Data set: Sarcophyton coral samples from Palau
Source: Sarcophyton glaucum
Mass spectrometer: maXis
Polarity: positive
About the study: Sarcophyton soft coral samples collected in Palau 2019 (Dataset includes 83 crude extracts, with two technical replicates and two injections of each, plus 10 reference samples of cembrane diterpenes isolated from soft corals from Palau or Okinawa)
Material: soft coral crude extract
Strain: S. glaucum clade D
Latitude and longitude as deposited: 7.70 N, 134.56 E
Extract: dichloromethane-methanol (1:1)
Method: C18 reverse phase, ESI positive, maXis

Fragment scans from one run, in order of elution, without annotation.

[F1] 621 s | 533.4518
dominant [>50%]: 533.4506	531.4340
major [20-50%]: 530.4219	531.4808
minor [5-20%]: 262.2351
trace [<5%]: 282.2636	277.1649

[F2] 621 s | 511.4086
dominant [>50%]: 511.4081
major [20-50%]: 508.5775	509.5806
minor [5-20%]: 283.2497	509.3932	282.2628	256.2478
trace [<5%]: 254.2314	274.2635	228.2124	284.2555	271.2574	284.3206	310.2976	133.0710	257.2565	493.4420	139.0879	299.2953	257.2927	341.2108	227.1991	408.7864

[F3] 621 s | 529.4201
dominant [>50%]: 529.4197
trace [<5%]: 527.4010	275.1880	402.3005	501.4236	137.0275	526.5758	301.2070	299.1827	302.2322	415.3098	273.1668	161.0753

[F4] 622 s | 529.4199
dominant [>50%]: 529.4200
trace [<5%]: 527.4002	273.1620	501.4209	301.1987	416.3220	212.1427	275.1888	302.2295	283.2490	161.0690	181.0607	203.1237	167.0366	417.3295	245.1759	403.3051

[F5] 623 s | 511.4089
dominant [>50%]: 511.4071
major [20-50%]: 508.5784	509.5809
minor [5-20%]: 256.2461	283.2493
trace [<5%]: 257.2509	254.2327	509.3978	274.2589	282.2659	284.3151	310.2970	284.2560	356.3785	102.0607	109.0694	357.3869	509.4996

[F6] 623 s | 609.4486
dominant [>50%]: 609.4476	607.4325
major [20-50%]: 353.1987
minor [5-20%]: 351.1841	352.1876	323.1877	340.3088
trace [<5%]: 355.2142	354.2040	606.4836	310.2993	282.2622	211.1255	341.1932	296.3204	119.0546	324.1874	357.2368	573.3935	135.0885	149.0703	147.0921	133.0774	229.0973	107.0517	123.0858	199.1299	549.4172	177.0655

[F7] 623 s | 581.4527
dominant [>50%]: 579.4372	581.4501
major [20-50%]: 325.2027	323.1874
minor [5-20%]: 327.2172	578.4271	282.2649	276.2148	578.4794
trace [<5%]: 326.2039	579.3568	145.0739	324.1938	295.1906	187.1251

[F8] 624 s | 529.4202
dominant [>50%]: 529.4204
trace [<5%]: 527.4062	212.1446	123.0137	226.9302	501.4252	161.1042	109.0678	416.3255	121.0707	193.0978	200.1389	161.0647	271.1532

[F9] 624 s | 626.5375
dominant [>50%]: 626.5354
major [20-50%]: 623.0331
minor [5-20%]: 99.0105	624.5203	623.4676	371.2105	563.4386	624.0369	624.4650	84.9932	367.2137	564.4388	311.2108	109.0687
trace [<5%]: 307.1880	297.1955	177.0688	565.4512	541.0059	567.4675	369.2298	121.0702	323.1884	368.2214	623.4089	312.2053	371.2442	478.9941	279.1639	372.2578	163.0509	383.3574	226.1595	308.1942	372.2116	393.9625

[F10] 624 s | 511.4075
dominant [>50%]: 508.5775	511.4095
major [20-50%]: 256.2460	283.2472	509.5850
minor [5-20%]: 274.2580	356.3786	509.3933
trace [<5%]: 228.2120	284.2487	119.0529	133.0681	139.0853	357.3764	88.0404

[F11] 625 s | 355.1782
dominant [>50%]: 355.1771
minor [5-20%]: 156.9913

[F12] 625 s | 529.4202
dominant [>50%]: 529.4197
trace [<5%]: 527.4024	276.2520	277.1627	275.1823	147.0904	277.2592

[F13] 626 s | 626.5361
dominant [>50%]: 626.5350
major [20-50%]: 623.0328
minor [5-20%]: 624.5185	623.4667	84.9931	624.0351	99.0115	311.2112	297.1921	624.4736	367.2133	563.4415
trace [<5%]: 369.2281	541.0066	565.4566	144.0745	371.2119	564.4456	177.1425	307.1915	567.4767	135.0895	566.4529	323.1852	341.1986	368.2151	312.2107	239.2186	177.0686	308.1915	189.1410	241.1228	257.2302	299.1504	339.2416	149.1070

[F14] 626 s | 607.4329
dominant [>50%]: 607.4343
minor [5-20%]: 351.1834	353.1981	323.1865	605.4487	352.1868
trace [<5%]: 324.1900	325.2026	604.4510	341.2003	93.0350	95.0519	605.5170	354.1987	147.0905	161.1052	340.3112	173.1059	133.0719	159.0902	171.0923	197.1086	107.0542	253.1761	177.0670	225.1413	565.4301	355.2158	135.0863	349.2545	163.0502	253.1997	341.3202	605.5770	211.1279	169.0749

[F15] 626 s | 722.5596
dominant [>50%]: 722.5602
major [20-50%]: 469.3108
minor [5-20%]: 104.0744	132.0731	720.5623	719.5316
trace [<5%]: 470.3128	178.0862	593.5135	685.4347	585.4489	472.3661	95.0503	466.3137	607.3899	105.0777	429.3293	720.4324	495.2677	686.4384	133.0738	422.2986	321.1576	86.0647	351.1728	121.0685	165.0657	184.0501	105.0382	144.0761	467.3134	123.0917	653.5505	421.2859	464.3364	153.1354

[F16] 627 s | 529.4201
dominant [>50%]: 529.4196
trace [<5%]: 429.3263	276.2541	527.4044	443.3447	275.1824	377.2979	403.3078	256.2469	430.3251	514.4323

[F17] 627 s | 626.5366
dominant [>50%]: 626.5360
major [20-50%]: 84.9934
minor [5-20%]: 623.0318	623.4642	624.5185	311.2093	624.0341	367.2163	624.4676	99.0107	144.0744
trace [<5%]: 369.2308	567.4658	177.1400	323.1879	297.1926	195.1510	383.3534	370.2893	565.4559	147.0916	109.0721	368.2144	564.4415	339.2443	191.1603	339.1800	309.1988	95.0521	478.9859	226.1621	157.0244	541.0090	563.4326	123.0851	135.0877

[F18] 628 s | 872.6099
dominant [>50%]: 872.6096
minor [5-20%]: 104.0747	806.6157	132.0732	807.6196
trace [<5%]: 544.3599	343.1758	869.6567	808.6139	178.0842	869.6076	355.1753	870.6485	133.0790	339.1824	135.0885	346.1483	685.6064	201.1414	105.0808	545.3647	371.1677	593.2750	325.1238	557.4063	594.2963	533.2648	686.6113	323.1847	598.2372	599.2442	809.6381	105.0413	868.6472	329.2039	385.1556

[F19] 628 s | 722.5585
dominant [>50%]: 722.5584
major [20-50%]: 469.3091
minor [5-20%]: 104.0746	132.0736	470.3203
trace [<5%]: 720.5466	719.5363	466.3140	685.4245	178.0846	495.2559	337.2606	337.3189	551.3370	419.2476	161.1071	607.3929	373.1925	293.1997	336.3187	400.2781	171.0915	339.3331	124.0879	149.1052	189.1066	137.0280	217.1035	243.1926

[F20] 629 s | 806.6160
dominant [>50%]: 806.6163
trace [<5%]: 803.6187	804.6230	104.0746	803.5573	184.0494	802.6148

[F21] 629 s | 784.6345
dominant [>50%]: 276.2540
major [20-50%]: 586.5548	277.2567
minor [5-20%]: 259.2268	604.5649	328.3097	424.3718	587.5581	766.6224	294.2649	605.5712	588.5676	394.3607	767.6288	425.3721
trace [<5%]: 329.3128	406.3602	589.5741	366.3275	247.2247	260.2287	310.3002

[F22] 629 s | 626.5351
dominant [>50%]: 626.5364
minor [5-20%]: 84.9930	623.0314	311.2102	623.4637	624.5240	624.0303	144.0752	99.0113	624.4679
trace [<5%]: 297.1937	541.0056	191.1569	565.4540	371.2445	240.2219	327.2205	209.1684	312.2155	257.2350	109.0700	339.2414	370.2910	567.4676	298.1979	239.2150	177.1432	135.0898	271.2460	229.1951	563.4333	255.1494	123.0857	121.0707	189.1409	369.2318

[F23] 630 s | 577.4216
dominant [>50%]: 577.4217
minor [5-20%]: 321.1707
trace [<5%]: 339.1819	325.2016	163.0505	575.4088	323.1885	137.1060	340.1862	276.2209	575.4565	322.1718	574.4490	81.0338	164.0526	95.0501	121.0706	203.0867	107.0527	189.0659	149.0323

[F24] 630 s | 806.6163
dominant [>50%]: 806.6158
trace [<5%]: 803.6237	738.5691	804.6162	802.6191	739.5684	376.3084

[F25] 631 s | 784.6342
dominant [>50%]: 276.2537
major [20-50%]: 586.5546	277.2568
minor [5-20%]: 259.2254	328.3106	424.3712	604.5671	587.5598	294.2655	605.5702	766.6250	588.5667	767.6245	329.3120	394.3598
trace [<5%]: 425.3768	589.5688	260.2313	781.5765	782.5776	574.5581	247.2259	366.3254

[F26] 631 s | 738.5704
dominant [>50%]: 738.5701
major [20-50%]: 614.5487	482.3227
minor [5-20%]: 358.2981	615.5507	483.3253
trace [<5%]: 359.3030	663.5231	664.5312	616.5494	408.2843	735.5674	484.3181	184.0503	315.1784	360.3086	407.2735	736.5695	333.1926	736.5098

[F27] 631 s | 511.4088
dominant [>50%]: 511.4090
major [20-50%]: 508.5804	509.5809	283.2477
minor [5-20%]: 256.2462	257.2486	284.2544
trace [<5%]: 228.2117	356.3821	311.2829	357.3922	135.0938

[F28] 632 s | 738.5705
dominant [>50%]: 738.5701
major [20-50%]: 614.5487	482.3249	358.2986
minor [5-20%]: 615.5496	483.3271	359.3025
trace [<5%]: 664.5323	663.5239	408.2818	616.5581	315.1790	407.2763	360.3094	484.3230	184.0508	665.5303	333.1922	146.9833	735.5691	409.2850	736.5612	136.0452

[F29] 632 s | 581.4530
dominant [>50%]: 581.4535
major [20-50%]: 579.4379
minor [5-20%]: 325.2025	323.1861	578.4259	326.2074
trace [<5%]: 324.1905	327.2203	294.2311	109.0711	578.4910	495.4239	276.2224	147.0897	282.2661	163.0524	149.1060	105.0359	579.3542	321.1671

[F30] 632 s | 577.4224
dominant [>50%]: 577.4214
major [20-50%]: 323.1873	325.2031
minor [5-20%]: 575.4687	575.4113	339.1838	321.1694
trace [<5%]: 324.1911	574.4483	294.2284	276.2191	175.1240	210.0898	133.0730	326.2057	137.1039	340.1844	575.5668	171.0927	431.3414	320.2386	515.4375	191.0862	375.3058	163.0483	159.0927	185.1108	463.3033	295.2375	107.0530	212.0689

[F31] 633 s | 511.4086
dominant [>50%]: 511.4084	508.5779
major [20-50%]: 509.5788	283.2501	256.2482
minor [5-20%]: 257.2522	228.2155	356.3787
trace [<5%]: 274.2633	284.2506	284.3140	258.2520	254.2704	312.2913

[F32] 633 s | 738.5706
dominant [>50%]: 738.5713
major [20-50%]: 614.5483	482.3229	358.2975
minor [5-20%]: 615.5526	483.3253
trace [<5%]: 664.5308	359.3024	663.5239	616.5581	315.1808	408.2826	407.2788	484.3249	184.0493	360.3101	146.9823	665.5330	735.5667	736.5592	220.1471

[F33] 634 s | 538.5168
dominant [>50%]: 264.2531
major [20-50%]: 265.2560
minor [5-20%]: 282.2644	252.2520
trace [<5%]: 283.2673

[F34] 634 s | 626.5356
dominant [>50%]: 626.5369	560.4995
major [20-50%]: 561.5032
minor [5-20%]: 623.0320	623.4608	624.4667	84.9930	311.2088	99.0111	624.5188	565.4570	624.0336	566.4609
trace [<5%]: 541.0023	567.4701	369.2304	297.1960	371.2485	239.2205	367.2131	339.2372	95.0509	606.6214	309.2068	121.0722	371.2147	135.0901	562.5080

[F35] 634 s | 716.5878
dominant [>50%]: 336.3159
major [20-50%]: 337.3181
minor [5-20%]: 460.3391	168.0449	592.5638	713.5260	150.0325	714.5362	461.3428
trace [<5%]: 714.0214	184.0520	338.3180	161.1089	593.5762

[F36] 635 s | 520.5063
dominant [>50%]: 264.2532
minor [5-20%]: 265.2561	282.2645	252.2523

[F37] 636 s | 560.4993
dominant [>50%]: 560.4994
major [20-50%]: 557.4523
minor [5-20%]: 558.4565	558.5258
trace [<5%]: 303.1830	430.3369	435.3373	302.2776	431.3366	147.0916	175.0878	196.0706	193.0981	543.4827	207.1158	177.0672	304.1924	95.0511	158.9373	225.0414	319.2155	417.3266	513.4253	501.3919	285.2079	179.1189

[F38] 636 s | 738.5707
dominant [>50%]: 738.5711
major [20-50%]: 614.5482
minor [5-20%]: 615.5487	358.2971	482.3227	315.1780	664.5276	184.0506	735.5733	736.5593	663.5200	735.4943	359.3049
trace [<5%]: 736.5184	616.5538	483.3188	333.1916	423.3621	484.3264	407.2690	247.1124	375.2399	408.2939	723.5646	724.5814	222.1259	293.1212	119.0583	338.1744	355.1765	360.3071	163.1225

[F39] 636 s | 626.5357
dominant [>50%]: 626.5361
major [20-50%]: 560.5007	623.0344
minor [5-20%]: 623.4642	84.9926	311.2084	99.0113	624.4846	565.4542	561.5040	367.2121	624.0333	371.2469	369.2333
trace [<5%]: 541.0087	559.4696	144.0754	566.4595	309.2069	567.4769	368.2446	370.2843	562.5099	607.6218	275.2411	371.2063	297.1956	95.0511	542.0123	606.6135	563.4332	307.1909	355.0614	100.0140	211.1823	312.2083

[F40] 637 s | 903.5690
dominant [>50%]: 625.2657	903.5697
major [20-50%]: 626.2692	538.2555	565.2438	885.5585	886.5618
minor [5-20%]: 607.2537	537.2466	581.2775	539.2591	566.2487	503.2395	521.2538	624.2585	627.2720	608.2612	887.5659
trace [<5%]: 606.2473	582.2772	504.2442	567.2577
